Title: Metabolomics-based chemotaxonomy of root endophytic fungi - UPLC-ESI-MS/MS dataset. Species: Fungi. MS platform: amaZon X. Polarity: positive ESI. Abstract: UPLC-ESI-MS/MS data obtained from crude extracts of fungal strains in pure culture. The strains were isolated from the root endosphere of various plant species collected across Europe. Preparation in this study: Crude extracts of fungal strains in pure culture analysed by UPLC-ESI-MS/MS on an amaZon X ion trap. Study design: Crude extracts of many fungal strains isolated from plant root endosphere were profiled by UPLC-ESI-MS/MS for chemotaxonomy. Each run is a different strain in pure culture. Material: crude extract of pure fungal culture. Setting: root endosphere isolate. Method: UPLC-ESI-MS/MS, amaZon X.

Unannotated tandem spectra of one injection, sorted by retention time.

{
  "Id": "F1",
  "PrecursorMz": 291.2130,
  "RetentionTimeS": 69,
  "ions": {"273.0630": 100, "192.9958": 44, "194.9785": 36, "123.0624": 33, "240.1241": 25, "226.1066": 21, "272.1191": 19, "255.0641": 13, "151.0509": 12, "208.0544": 12, "169.0544": 11, "166.9956": 9, "205.0084": 9, "227.0115": 9, "213.1128": 9, "249.0090": 9, "229.0911": 8, "231.0130": 7, "274.0212": 7, "245.0657": 7, "220.9662": 7, "163.0484": 6, "189.0370": 5, "241.0624": 5, "271.0431": 4, "203.0841": 4, "181.0155": 4, "177.0101": 4, "246.9682": 3, "243.1078": 3, "246.0842": 2, "254.0433": 2, "234.9675": 2, "228.0799": 2, "256.0309": 2, "248.0217": 2}
}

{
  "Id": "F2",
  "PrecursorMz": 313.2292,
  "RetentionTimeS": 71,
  "ions": {"109.1152": 100, "293.1870": 90, "237.1522": 77, "265.9598": 74, "294.0111": 72, "284.9017": 69, "123.0766": 68, "257.1670": 61, "219.2212": 55, "300.0666": 49, "295.9601": 46, "239.0712": 46, "137.0518": 44, "279.1374": 31, "268.9827": 27, "124.8970": 25, "296.2353": 25, "234.9905": 23, "121.1550": 23, "294.9515": 23, "289.7944": 23, "172.8104": 20, "138.1157": 20, "198.8885": 20, "181.1470": 20, "258.1107": 20, "253.9908": 20, "222.1312": 19, "270.1758": 19, "286.3066": 19, "201.1555": 18, "272.0672": 18, "281.1161": 17, "279.9618": 17, "182.9282": 17, "306.9595": 17}
}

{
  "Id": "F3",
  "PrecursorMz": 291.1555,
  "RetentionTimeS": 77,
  "ions": {"273.0462": 100, "192.9939": 49, "194.9901": 35, "123.0607": 33, "213.0567": 18, "167.0163": 16, "255.0464": 14, "240.0967": 12, "169.0221": 12, "231.0591": 11, "151.0253": 10, "274.0038": 9, "220.9714": 9, "229.1316": 8, "272.1025": 8, "227.0510": 6, "205.0134": 6, "189.0040": 5, "246.9799": 5, "208.0709": 5, "245.0224": 5, "141.0274": 4, "202.9875": 4, "194.0276": 4, "271.1464": 4, "226.0853": 4, "249.0505": 3, "231.9694": 3, "217.0066": 3, "181.0226": 3, "205.9906": 3, "256.0821": 3, "207.0562": 3, "123.8293": 3, "178.9469": 3, "163.0197": 2}
}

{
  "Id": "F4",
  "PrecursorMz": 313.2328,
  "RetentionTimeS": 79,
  "ions": {"293.0396": 100, "123.0573": 71, "295.0860": 68, "296.2136": 66, "125.0852": 65, "293.2792": 64, "237.1662": 62, "257.1622": 48, "283.9412": 37, "294.1373": 33, "277.1497": 32, "253.0756": 29, "213.1210": 29, "151.1072": 28, "111.0203": 27, "136.9068": 26, "301.1514": 26, "109.0922": 26, "285.1280": 25, "248.9318": 23, "198.8752": 21, "269.0400": 20, "218.9280": 20, "279.1786": 19, "137.1182": 19, "207.0978": 19, "121.0970": 19, "167.1468": 17, "177.1411": 17, "269.8551": 17, "131.0806": 16, "258.1897": 16, "256.1082": 16, "197.1153": 16, "250.8990": 15, "179.0217": 15}
}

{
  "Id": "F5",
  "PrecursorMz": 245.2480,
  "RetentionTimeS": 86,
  "ions": {"120.0976": 100, "217.0567": 72, "225.0466": 64, "137.0686": 29, "215.0464": 26, "225.9906": 25, "183.0729": 24, "209.0800": 21, "161.0588": 19, "189.0226": 18, "226.9825": 17, "216.0218": 17, "203.1784": 15, "201.9246": 15, "187.1447": 13, "166.9256": 12, "210.9282": 12, "109.0813": 11, "183.9596": 11, "227.8053": 11, "243.1795": 11, "141.1383": 9, "151.9591": 9, "172.0531": 9, "144.0218": 8, "223.9680": 8, "163.1156": 8, "226.1155": 7, "173.0657": 7, "157.0211": 7, "199.8970": 7, "105.1100": 6}
}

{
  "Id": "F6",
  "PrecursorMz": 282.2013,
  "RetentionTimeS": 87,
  "ions": {"263.1750": 100, "247.1818": 93, "265.1824": 86, "180.0020": 81, "149.0712": 39, "249.0591": 31, "248.1736": 30, "107.0657": 26, "245.2278": 25, "264.1946": 23, "142.0914": 21, "163.1747": 21, "111.1141": 20, "205.1585": 20, "182.0797": 20, "135.0512": 20, "153.1163": 19, "177.1028": 18, "197.1036": 17, "211.1015": 17, "139.1168": 16, "137.1151": 13, "212.0916": 13, "262.1000": 12, "221.1561": 11, "247.3091": 11, "221.8675": 10, "156.1454": 10, "181.0481": 10, "231.1100": 10, "195.1007": 10, "122.1410": 10, "183.1078": 9, "219.9428": 9, "208.8661": 9, "225.1381": 9}
}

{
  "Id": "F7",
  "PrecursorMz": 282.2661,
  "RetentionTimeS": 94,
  "ions": {"263.1631": 100, "247.1909": 74, "265.2491": 72, "149.1586": 40, "180.0238": 33, "248.9824": 29, "177.1200": 27, "205.0579": 27, "264.1455": 24, "225.0938": 22, "191.1551": 22, "245.1799": 22, "125.1187": 18, "221.2031": 18, "111.0927": 17, "151.0298": 17, "220.9350": 15, "135.1044": 14, "262.0093": 11, "163.0793": 10, "153.1618": 10, "248.2043": 10, "185.0298": 10, "211.1535": 9, "220.0437": 9, "121.0438": 9, "137.0523": 9, "246.1406": 9, "198.1588": 8, "266.0304": 8, "161.0875": 8, "193.0716": 8, "139.0667": 8, "231.9670": 7, "271.1896": 7, "244.9672": 7}
}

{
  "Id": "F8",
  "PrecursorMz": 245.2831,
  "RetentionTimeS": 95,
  "ions": {"120.0918": 100, "217.0763": 76, "227.0479": 38, "226.1246": 27, "225.0018": 23, "172.9775": 22, "175.0988": 20, "215.0387": 19, "131.0730": 15, "132.8656": 14, "185.0467": 13, "161.8033": 13, "187.1315": 13, "103.1030": 11, "228.9265": 11, "163.0592": 10, "227.8839": 10, "201.0379": 10, "147.0650": 10, "211.0754": 9, "167.0218": 9, "211.9597": 8, "107.0841": 8, "223.1979": 8, "183.0901": 8, "133.1257": 7, "177.0841": 7, "122.9988": 7, "161.0773": 7, "234.9511": 7, "200.1201": 6, "199.1154": 6, "172.0531": 5, "236.1977": 4}
}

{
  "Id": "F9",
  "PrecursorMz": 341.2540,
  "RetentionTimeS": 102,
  "ions": {"265.1705": 100, "282.3070": 97, "285.2645": 95, "280.9839": 81, "314.0984": 71, "136.1140": 69, "231.1136": 68, "227.0700": 64, "123.0962": 61, "312.1360": 60, "322.1843": 57, "324.1581": 57, "325.2685": 54, "285.0421": 52, "222.9905": 41, "266.1354": 40, "161.0844": 40, "283.0411": 39, "111.0897": 39, "321.0269": 38, "302.3679": 37, "135.1794": 37, "296.1021": 37, "321.2173": 35, "270.0845": 35, "325.0225": 34, "303.8340": 34, "327.0696": 32, "118.9591": 30, "299.0084": 29, "117.1319": 29, "279.7610": 29, "102.9858": 27, "221.0230": 27, "321.9089": 27, "204.0218": 25}
}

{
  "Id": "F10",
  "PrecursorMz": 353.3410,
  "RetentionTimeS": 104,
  "ions": {"334.0853": 100, "307.0888": 18, "306.8395": 18, "336.0069": 17, "333.0513": 17, "335.0221": 17, "311.8236": 15, "307.2666": 12, "332.0993": 12, "310.7927": 11, "294.0142": 11, "209.8659": 10, "335.2332": 10, "119.9763": 9, "292.0077": 8, "349.9290": 8, "163.0360": 7, "237.9117": 7, "219.8108": 7, "331.7276": 7, "333.3718": 7, "339.8668": 7, "218.0842": 6, "196.1502": 6, "243.2571": 6, "211.9630": 6, "199.0029": 6, "326.0531": 6, "315.0215": 6, "323.0846": 5, "255.9823": 5}
}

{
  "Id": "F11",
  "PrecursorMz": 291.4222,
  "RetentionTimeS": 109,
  "ions": {"273.0564": 100, "192.9951": 36, "194.9794": 33, "123.0578": 22, "255.0306": 10, "227.0752": 10, "245.0862": 10, "221.0375": 10, "167.0197": 9, "231.0164": 9, "274.1092": 9, "213.0763": 8, "226.0745": 6, "168.9658": 6, "240.1764": 5, "204.9819": 5, "229.1147": 5, "272.1693": 4, "207.0278": 4, "258.1477": 4, "232.0359": 4, "187.2063": 3, "177.0602": 3, "264.2048": 3, "249.1300": 3, "203.0161": 3, "150.9485": 3, "222.1781": 3, "189.0048": 2, "199.0431": 2, "262.0541": 2, "216.9669": 2, "271.8706": 2, "124.0396": 2, "231.2888": 2, "167.9846": 2}
}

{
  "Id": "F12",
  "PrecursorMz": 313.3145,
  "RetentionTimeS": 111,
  "ions": {"295.0474": 100, "123.1380": 70, "237.1538": 68, "257.1974": 59, "109.1201": 57, "293.1311": 45, "219.1584": 44, "137.0422": 42, "293.9208": 40, "283.1656": 35, "165.1623": 34, "173.8379": 34, "309.7222": 33, "222.1421": 28, "267.1782": 25, "215.8969": 24, "238.1334": 23, "285.9279": 23, "125.1242": 22, "269.0766": 22, "298.7094": 22, "310.8065": 21, "291.2628": 21, "223.8972": 21, "258.2090": 20, "163.0529": 20, "111.1495": 20, "255.3031": 17, "294.3060": 16, "243.0532": 15, "279.9288": 15, "124.0465": 15, "239.1875": 15, "154.0844": 14, "194.9282": 14, "291.9333": 14}
}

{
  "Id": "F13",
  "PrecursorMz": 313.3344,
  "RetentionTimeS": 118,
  "ions": {"109.0715": 100, "296.2135": 85, "295.1236": 85, "172.1927": 82, "294.1532": 81, "257.2206": 71, "277.7783": 69, "137.0228": 62, "239.1837": 62, "135.1170": 58, "236.9868": 57, "121.0486": 55, "268.0422": 49, "289.7725": 46, "123.0634": 46, "238.1156": 45, "248.9185": 44, "143.8968": 40, "221.1422": 40, "165.0844": 38, "295.7890": 36, "253.8941": 32, "271.0530": 31, "139.0574": 30, "299.8980": 29, "163.1290": 29, "278.8969": 29, "266.0823": 29, "181.0842": 27, "149.0845": 27, "164.1781": 26, "296.9169": 26, "205.1471": 25, "144.9906": 25, "220.0238": 25, "197.1157": 24}
}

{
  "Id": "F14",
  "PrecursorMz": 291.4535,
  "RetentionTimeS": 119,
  "ions": {"273.0369": 100, "193.0032": 42, "194.9644": 37, "123.0651": 37, "204.9414": 13, "213.0688": 12, "274.0694": 11, "166.9534": 11, "255.0424": 9, "249.0368": 8, "227.1137": 6, "169.0063": 6, "245.0058": 6, "231.0528": 5, "240.0412": 5, "220.9826": 4, "180.9812": 4, "263.0961": 4, "272.1172": 3, "205.0860": 3, "195.9527": 3, "193.9261": 3, "247.1023": 3, "105.1122": 3, "271.8633": 3, "150.9308": 3, "201.0444": 3, "162.9866": 2, "203.0572": 2, "141.0577": 2, "205.9594": 2, "206.1503": 2, "217.1020": 2, "228.0153": 2, "168.0413": 2, "246.0406": 2}
}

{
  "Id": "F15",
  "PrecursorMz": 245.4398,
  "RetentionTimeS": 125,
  "ions": {"120.0735": 100, "217.0387": 93, "216.2165": 44, "212.0210": 35, "175.1156": 20, "189.1767": 17, "228.0218": 15, "227.0894": 14, "200.1972": 12, "171.1157": 11, "180.9904": 11, "226.8651": 11, "187.0531": 11, "121.0527": 10, "164.0529": 10, "184.9282": 9, "154.8967": 9, "162.1138": 8, "221.8032": 7, "228.9931": 7, "202.8046": 7, "224.7729": 6, "200.9898": 5, "114.1438": 5, "240.7716": 5, "152.9592": 4, "161.0003": 4, "149.0529": 3, "183.9270": 3, "213.2101": 3}
}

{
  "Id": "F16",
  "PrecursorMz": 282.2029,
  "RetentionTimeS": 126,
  "ions": {"263.1662": 100, "265.2116": 98, "247.1677": 67, "180.0222": 50, "248.9814": 40, "149.1130": 37, "133.1503": 31, "245.1946": 28, "205.0654": 27, "191.1592": 24, "151.0596": 23, "262.1100": 23, "139.0606": 21, "263.9184": 20, "163.1647": 20, "165.0706": 18, "125.1057": 17, "180.9910": 16, "248.0793": 15, "109.1262": 15, "137.1453": 14, "246.0564": 14, "177.0387": 14, "175.0535": 13, "135.0238": 13, "266.0976": 13, "189.0646": 12, "207.1399": 12, "249.9708": 11, "240.9570": 10, "107.1461": 10, "166.8694": 9, "230.0757": 8, "150.0381": 8, "221.0087": 8, "235.0562": 8}
}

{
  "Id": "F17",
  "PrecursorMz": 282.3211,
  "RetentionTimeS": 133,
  "ions": {"265.2216": 100, "247.1981": 91, "263.2102": 85, "245.1894": 44, "177.1060": 30, "205.1489": 29, "248.2467": 26, "249.0488": 23, "264.1058": 23, "133.0694": 21, "135.1367": 19, "163.0733": 19, "151.1037": 18, "221.0447": 18, "266.1320": 16, "246.1001": 14, "109.1497": 14, "183.1130": 14, "262.8293": 13, "199.0259": 13, "129.1043": 13, "134.0741": 13, "180.1117": 12, "183.9911": 12, "212.1791": 11, "195.1860": 11, "107.0434": 10, "191.0611": 10, "262.0804": 10, "111.1042": 10, "100.0738": 10, "153.0857": 9, "243.9322": 9, "171.0633": 9, "258.9128": 8, "181.0318": 8}
}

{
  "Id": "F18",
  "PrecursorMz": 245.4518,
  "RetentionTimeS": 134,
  "ions": {"120.0560": 100, "217.0948": 69, "189.1462": 20, "226.8949": 19, "185.0581": 19, "198.9529": 15, "134.9906": 13, "199.9981": 13, "172.0219": 12, "135.9905": 12, "223.8342": 11, "214.9907": 10, "225.8913": 8, "203.0613": 8, "208.8966": 7, "227.9991": 7, "229.0791": 7, "229.9908": 6, "104.9596": 6, "151.1016": 6, "160.9599": 6, "208.0720": 6, "182.9674": 6, "184.0844": 5, "218.1150": 5, "212.0530": 5, "224.0646": 5, "157.0846": 5, "167.0216": 5, "216.1782": 5, "147.1770": 4, "205.0212": 4}
}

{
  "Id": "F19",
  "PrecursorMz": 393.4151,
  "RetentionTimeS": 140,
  "ions": {"268.1317": 100, "269.1373": 56, "377.2180": 37, "267.1285": 35, "309.2126": 20, "251.3047": 15, "380.8949": 15, "375.2852": 14, "297.1713": 12, "376.1493": 12, "238.0844": 10, "373.9641": 9, "209.0728": 9, "250.9599": 8, "323.2650": 8, "148.9678": 8, "211.0718": 7, "136.0534": 7, "375.0936": 7, "133.1317": 7, "149.9572": 7, "391.4207": 7, "173.0708": 7, "334.9481": 7, "336.2448": 7, "180.9906": 6, "163.1253": 6, "348.0534": 6, "317.7718": 6, "335.2292": 6, "197.2115": 5, "198.9964": 5, "279.8893": 5, "322.3510": 5, "171.0977": 5, "350.0249": 5}
}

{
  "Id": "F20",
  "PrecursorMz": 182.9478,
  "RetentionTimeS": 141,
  "ions": {"163.1077": 100, "141.9000": 68, "165.0244": 66, "125.0123": 52, "138.9078": 50, "137.1272": 47, "180.9283": 38, "164.8027": 36, "118.9905": 33, "143.0540": 28, "157.8654": 26, "163.9869": 13, "147.0533": 12, "159.9854": 8, "122.9228": 6, "158.8930": 4, "111.1349": 3}
}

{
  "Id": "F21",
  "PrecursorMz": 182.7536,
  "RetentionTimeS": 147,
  "ions": {"163.9166": 100, "163.0703": 82, "141.9763": 54, "137.0115": 35, "152.9903": 22, "124.9278": 19, "160.9273": 16, "121.0190": 9, "154.0481": 7, "106.9237": 5}
}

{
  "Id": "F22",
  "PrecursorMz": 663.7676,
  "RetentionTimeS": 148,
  "ions": {"607.2921": 100, "551.2632": 76, "495.2875": 36, "552.2452": 33, "496.2602": 24, "608.2794": 20, "604.6019": 8, "550.2432": 6, "627.8101": 6, "626.9156": 6, "609.3804": 5, "626.0643": 5, "598.7560": 4, "603.4550": 4, "627.2434": 4, "607.9827": 4, "536.9083": 4, "626.6359": 4, "578.1160": 4, "551.6810": 4, "601.3031": 3, "497.1793": 3, "483.3973": 3, "564.0223": 3, "618.9905": 3, "602.4880": 3, "613.6796": 3, "614.5859": 3, "609.8016": 3, "553.8984": 3, "637.0532": 3, "348.8030": 3, "577.6166": 3, "599.4662": 2, "555.1155": 2, "607.6647": 2}
}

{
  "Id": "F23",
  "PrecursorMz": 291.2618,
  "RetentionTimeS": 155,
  "ions": {"273.0443": 100, "123.0492": 38, "193.0062": 36, "195.0045": 31, "213.0277": 15, "227.0736": 14, "166.9778": 12, "230.9764": 8, "160.9917": 8, "271.1876": 7, "245.0287": 7, "189.0031": 6, "205.0019": 6, "151.0132": 5, "254.9561": 5, "246.0587": 5, "220.9914": 5, "248.9501": 5, "272.0400": 5, "274.1056": 4, "244.0310": 4, "194.0278": 4, "229.0461": 4, "261.1745": 4, "202.9147": 4, "180.0220": 4, "176.9299": 4, "247.0045": 3, "231.2500": 3, "264.2530": 3, "196.0532": 3, "262.0809": 3, "139.0529": 3, "169.1536": 3, "258.2108": 3, "256.8667": 3}
}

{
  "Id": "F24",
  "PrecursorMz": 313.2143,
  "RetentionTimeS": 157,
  "ions": {"257.2047": 100, "295.1011": 91, "109.0580": 71, "219.2333": 63, "294.0458": 56, "289.7726": 45, "148.9844": 44, "120.9939": 43, "237.1203": 42, "146.9904": 40, "265.8433": 40, "293.2409": 39, "292.9252": 39, "297.1958": 38, "275.9443": 36, "257.9675": 36, "285.3204": 34, "123.1301": 32, "151.0224": 31, "206.8969": 31, "197.9906": 31, "125.0528": 30, "220.0844": 27, "119.1174": 22, "311.1160": 21, "243.0220": 21, "232.0220": 20, "124.1155": 20, "138.0195": 18, "210.1471": 17, "296.8344": 17, "252.9473": 16, "277.2086": 16, "254.3032": 16, "280.0210": 16, "169.9596": 16}
}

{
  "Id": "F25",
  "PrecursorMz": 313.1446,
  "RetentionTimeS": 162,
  "ions": {"293.1222": 100, "109.1116": 95, "257.2350": 69, "191.1368": 52, "265.9814": 48, "229.0843": 44, "187.0240": 41, "139.9611": 41, "294.0454": 39, "266.8942": 34, "136.9624": 34, "264.9913": 34, "295.1335": 34, "310.8033": 33, "283.2094": 33, "296.0965": 32, "213.0532": 31, "167.9280": 30, "237.9281": 26, "117.0533": 26, "135.1372": 26, "277.2932": 25, "161.1779": 24, "177.0721": 24, "110.0215": 24, "172.1144": 23, "112.0423": 23, "169.1270": 22, "297.1158": 21, "221.0423": 21, "179.0566": 21, "166.0531": 21, "291.1492": 21, "123.1191": 20, "137.1572": 19, "223.0213": 19}
}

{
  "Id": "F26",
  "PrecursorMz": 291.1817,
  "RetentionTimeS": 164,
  "ions": {"273.0517": 100, "123.0356": 39, "192.9803": 39, "194.9551": 27, "213.0335": 12, "271.0839": 12, "249.0861": 11, "231.0227": 10, "227.1066": 10, "274.0715": 10, "166.9516": 10, "271.9932": 9, "220.9974": 8, "204.9359": 8, "242.9695": 6, "254.9833": 6, "169.0487": 5, "246.0012": 5, "188.9771": 5, "272.1615": 4, "244.9435": 4, "258.0565": 4, "228.9778": 4, "215.0798": 3, "247.0876": 3, "248.0491": 3, "157.0532": 3, "253.0726": 2, "213.9419": 2, "193.9906": 2, "167.9840": 2, "197.0528": 2, "150.9350": 2, "231.1696": 2, "227.9944": 2, "179.0396": 2}
}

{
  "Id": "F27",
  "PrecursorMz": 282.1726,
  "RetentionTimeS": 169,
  "ions": {"247.1769": 100, "265.2344": 90, "263.1628": 64, "180.0136": 37, "245.2224": 29, "149.1756": 22, "249.0359": 19, "204.9703": 19, "220.9711": 16, "151.0896": 16, "181.0918": 16, "177.0615": 13, "109.1036": 11, "264.2646": 11, "223.1645": 11, "107.1112": 9, "191.2271": 9, "150.0618": 9, "167.0628": 9, "266.2731": 9, "125.0470": 8, "121.1405": 8, "224.9728": 8, "163.1364": 8, "135.0054": 7, "248.1844": 7, "183.0515": 7, "133.0639": 7, "199.2313": 6, "244.1527": 6, "220.0547": 6, "201.9906": 6, "226.1283": 6, "249.9660": 6, "153.9792": 6, "111.0614": 5}
}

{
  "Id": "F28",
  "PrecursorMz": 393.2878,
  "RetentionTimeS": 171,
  "ions": {"268.2206": 100, "269.1130": 50, "267.0718": 37, "251.1005": 28, "335.1877": 22, "134.0854": 22, "149.0005": 20, "199.0779": 19, "336.2043": 16, "323.1246": 16, "374.0753": 15, "309.2542": 15, "291.1516": 14, "375.0824": 14, "376.3714": 12, "173.1190": 12, "377.0733": 11, "241.1906": 10, "378.7002": 10, "270.0071": 10, "374.8225": 9, "364.3861": 9, "216.1154": 8, "361.1198": 8, "322.1466": 7, "167.0452": 7, "286.9607": 7, "305.0530": 7, "350.0779": 7, "270.1868": 7, "310.1311": 7, "266.1155": 7, "358.0863": 7, "155.0986": 7, "359.7406": 7, "120.9666": 7}
}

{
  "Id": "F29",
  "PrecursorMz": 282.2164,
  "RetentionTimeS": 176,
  "ions": {"265.2118": 100, "247.2369": 62, "263.1341": 37, "180.0449": 37, "245.2256": 25, "248.9974": 21, "149.1753": 17, "163.1143": 15, "177.1255": 15, "205.0048": 12, "182.1030": 11, "220.0408": 11, "151.1157": 10, "206.1611": 10, "194.9798": 9, "264.2020": 9, "123.0696": 9, "167.0557": 9, "135.1393": 8, "153.1439": 8, "269.9905": 7, "160.9947": 7, "185.0848": 7, "156.0818": 6, "139.1354": 6, "207.0429": 6, "147.9674": 6, "221.0479": 6, "166.1639": 6, "145.0843": 6, "157.1331": 5, "133.0375": 5, "240.9797": 5, "250.0492": 5, "266.1291": 5, "209.1054": 5}
}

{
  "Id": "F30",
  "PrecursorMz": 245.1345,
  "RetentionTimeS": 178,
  "ions": {"120.0860": 100, "217.0968": 97, "227.0423": 37, "182.9946": 32, "225.1392": 32, "226.0008": 21, "215.1227": 20, "123.0193": 20, "109.1152": 19, "158.9648": 15, "202.9974": 12, "155.0214": 10, "197.1781": 10, "121.0004": 10, "181.1468": 10, "174.9905": 9, "213.0840": 9, "183.9595": 8, "174.1783": 8, "135.0125": 8, "185.0156": 7, "157.1773": 7, "200.0416": 6, "227.9282": 6, "203.2241": 6, "150.9589": 5, "177.0502": 5, "182.0844": 5}
}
